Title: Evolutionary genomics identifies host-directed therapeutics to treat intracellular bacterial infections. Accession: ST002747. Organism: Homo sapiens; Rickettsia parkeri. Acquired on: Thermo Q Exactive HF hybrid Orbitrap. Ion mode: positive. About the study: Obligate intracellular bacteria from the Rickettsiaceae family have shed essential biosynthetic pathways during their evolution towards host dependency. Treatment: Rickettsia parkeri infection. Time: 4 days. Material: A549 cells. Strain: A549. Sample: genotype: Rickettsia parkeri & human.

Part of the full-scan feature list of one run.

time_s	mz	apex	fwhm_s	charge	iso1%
472	252.0774	8.1e5	3	-	-
472	165.9909	6.2e5	5	-	-
472	277.0895	3.6e5	3	-	-
472	226.9721	3.0e5	3	-	-
472	341.0429	3.0e5	5	-	-
472	236.1490	2.9e5	7	-	-
473	241.1545	1.5e6	12	-	-
473	126.0219	1.0e6	6	-	-
473	203.0527	6.4e5	6	-	-
473	139.0978	5.0e5	12	-	-
473	225.0345	4.6e5	5	-	-
473	271.0398	3.8e5	5	-	-
473	70.0652	7.1e5	11	-	-
473	148.0038	5.5e5	5	-	-
473	215.1390	3.6e5	9	-	-
473	230.0958	2.9e5	4	-	-
473	178.0862	2.3e5	7	-	-
473	263.0976	3.0e5	4	-	-
474	811.3918	1.2e6	4	1	38
474	219.1338	9.8e5	3	-	-
474	417.1905	9.0e5	4	2	49
474	485.1780	5.4e5	4	-	-
474	451.1843	3.9e5	4	2	41
474	789.4090	3.8e5	3	1	30
474	424.2529	4.6e5	4	-	-
474	286.1760	2.7e5	4	-	-
474	521.2329	2.5e5	3	-	-
475	226.9466	1.3e6	2	-	-
475	379.1526	4.9e5	3	-	-
475	368.1615	4.9e5	3	2	30
475	413.1461	4.1e5	4	-	-
475	243.0950	3.7e5	7	-	-
475	77.0390	2.8e5	6	-	-
476	187.1077	1.8e6	4	1	9
476	403.6802	5.4e5	2	2	33
476	414.6709	4.9e5	2	2	36
476	261.1445	3.6e5	3	-	-
476	247.1287	2.4e5	2	-	-
477	214.0848	8.2e5	4	-	-
477	214.0800	5.1e5	7	-	-
477	762.3887	2.7e5	2	1	54
477	95.0491	4.3e5	5	-	-
477	214.0738	2.6e5	8	-	-
478	72.0808	5.8e5	9	-	-
478	213.1234	5.0e5	9	1	12
478	175.1077	2.4e6	3	1	8
478	74.0964	1.9e6	2	-	-
478	352.8975	2.8e5	6	-	-
478	420.8847	2.6e5	5	-	-
478	201.0158	2.3e6	6	1	5
478	401.2869	1.5e6	4	1	22
478	222.9977	7.3e5	7	1	5
478	214.1014	5.5e5	13	-	-
478	98.9842	3.2e5	5	-	-
478	218.0423	2.5e5	5	1	13
479	747.9410	4.1e5	3	2	71
479	244.9797	3.6e5	8	-	-
479	214.1051	2.4e5	5	-	-
480	260.1604	1.8e6	3	1	13
480	198.0889	4.4e5	4	-	-
480	282.1423	3.0e5	3	1	33
480	593.3636	1.1e6	4	2	65
480	587.2560	4.8e5	3	2	51
480	362.1919	3.2e5	3	1	17
480	604.3546	2.6e5	3	2	66
481	261.1444	2.7e6	3	1	13
481	135.1015	7.0e5	17	-	-
481	564.8170	5.3e5	4	2	62
481	351.0571	3.0e5	3	-	-
481	168.0743	2.9e5	4	-	-
481	283.1264	2.8e5	3	-	-
481	283.0698	2.0e6	3	1	9
481	74.0964	1.9e6	6	-	-
481	169.0971	7.9e5	5	-	-
481	102.1277	7.7e5	37	-	-
481	184.0580	7.6e5	6	1	7
481	228.0977	4.8e5	3	-	-
481	303.1451	4.2e5	5	-	-
481	499.1865	3.0e5	2	-	-
482	505.7840	2.7e5	5	2	52
483	136.0481	1.9e6	1	-	-
483	214.0990	4.3e5	8	-	-
483	328.1534	3.9e5	2	-	-
483	269.9936	3.1e5	3	-	-
483	280.1288	3.6e5	4	-	-
483	202.0062	2.5e5	3	-	-
483	134.0188	1.5e6	7	-	-
483	160.0968	2.5e5	12	-	-
484	72.0444	1.3e6	3	-	-
484	176.0406	1.3e6	2	-	-
484	170.0325	1.0e6	4	-	-
484	236.1632	5.6e5	4	2	31
484	233.0871	2.5e5	3	-	-
484	114.0662	1.5e6	24	-	-
484	366.2276	1.2e6	4	2	45
484	285.1280	8.4e5	2	-	-
484	216.0945	4.7e5	13	-	-
484	132.5045	2.8e5	3	-	-
484	87.0794	2.6e5	3	-	-
485	344.1467	2.3e6	3	1	17
485	247.1287	1.2e6	3	-	-
485	288.1665	7.4e5	3	-	-
485	366.1285	4.5e5	3	-	-
485	283.1280	3.8e5	3	-	-
485	84.0808	3.7e5	4	-	-
485	307.1097	3.4e5	2	-	-
485	342.1747	2.5e5	2	-	-
485	119.0685	4.6e5	46	-	-
485	717.4043	3.0e5	4	-	-
485	214.9803	2.7e5	5	-	-
485	260.1603	9.6e5	3	-	-
485	134.1002	9.1e5	4	-	-
485	217.1294	7.1e5	3	-	-
485	496.8159	6.0e5	3	2	60
485	93.3266	3.2e5	3	-	-
485	86.0600	3.1e5	5	-	-
485	131.0815	2.4e5	3	-	-
485	205.0251	2.4e5	6	-	-
486	92.0675	1.6e6	3	-	-
486	91.0520	3.7e5	3	-	-
486	306.1559	1.6e6	3	1	14
486	94.0709	1.2e6	3	-	-
486	205.1182	6.9e5	3	-	-
486	466.1644	5.1e5	3	-	-
486	216.0945	4.6e5	29	-	-
486	303.1369	3.9e5	4	-	-
486	177.0691	2.7e5	3	-	-
487	187.1076	1.5e6	7	-	-
487	555.2508	1.2e6	2	1	25
487	358.1257	5.8e5	3	-	-
487	282.1422	5.5e5	3	-	-
487	699.4148	4.9e5	4	-	-
487	359.2033	3.9e5	2	-	-
487	750.3737	3.6e5	2	-	-
487	716.7358	3.3e5	5	3	129
487	805.9470	3.1e5	6	2	123
487	373.2807	3.1e5	3	-	-
487	330.1392	2.9e5	3	-	-
487	273.0122	2.8e5	8	-	-
487	393.2492	2.8e5	3	-	-
487	205.0683	2.7e5	5	-	-
487	717.7388	2.3e5	4	-	-
487	511.2873	2.0e6	3	1	30
487	642.3693	1.6e6	3	2	82
487	351.0683	1.1e6	2	-	-
487	209.0895	8.7e5	4	-	-
487	389.2391	6.6e5	3	-	-
487	350.2102	5.1e5	5	-	-
487	284.1602	4.5e5	5	-	-
487	616.3425	4.2e5	2	2	67
487	797.4348	3.9e5	3	2	73
487	251.0859	3.9e5	4	-	-
487	808.4251	3.5e5	5	2	135
487	227.1001	3.1e5	3	-	-
487	724.3762	2.9e5	5	-	-
487	306.1421	2.6e5	2	-	-
487	588.3247	2.6e5	2	-	-
487	728.3925	2.4e5	3	-	-
488	198.0872	1.2e6	2	-	-
488	268.1264	4.1e5	3	-	-
488	295.1285	3.3e5	2	-	-
488	254.1109	2.9e5	3	-	-
488	314.1707	2.6e5	6	-	-
488	142.9480	9.1e5	13	-	-
488	246.1447	8.1e5	3	1	14
488	361.2443	6.1e5	4	-	-
488	74.0964	1.9e6	5	-	-
488	132.1018	1.0e6	49	-	-
488	433.7456	9.1e5	5	2	50
488	653.3601	7.2e5	5	2	85
488	164.9299	6.4e5	15	-	-
488	819.4159	3.5e5	3	2	71
489	123.0552	3.0e6	37	-	-
489	118.0862	2.1e6	16	1	8
489	193.1343	2.4e5	3	-	-
490	281.1130	2.9e5	2	-	-
490	370.1542	2.6e5	3	-	-
490	327.0797	1.8e6	3	1	15
490	349.0616	7.5e5	3	1	14
490	148.0604	5.8e5	3	-	-
490	371.0435	4.0e5	3	-	-
490	112.1121	3.4e5	23	-	-
490	214.0799	6.8e5	8	-	-
490	214.1010	5.9e5	3	-	-
490	214.0737	2.7e5	24	-	-
491	292.1759	2.7e6	4	2	28
491	583.3448	6.5e5	5	1	33
491	419.2431	5.1e5	7	-	-
491	300.0840	2.6e5	3	-	-
491	214.1052	2.4e5	12	-	-
491	185.1002	8.2e5	4	-	-
491	135.1015	7.3e5	11	-	-
491	350.2194	6.0e5	5	1	28
491	184.0580	5.2e5	6	-	-
491	207.0822	3.0e5	4	-	-
492	64.0159	1.8e6	2	-	-
492	127.1232	6.9e5	4	-	-
492	90.9766	6.4e5	5	-	-
492	77.0390	4.7e5	10	-	-
492	226.9512	3.6e5	4	-	-
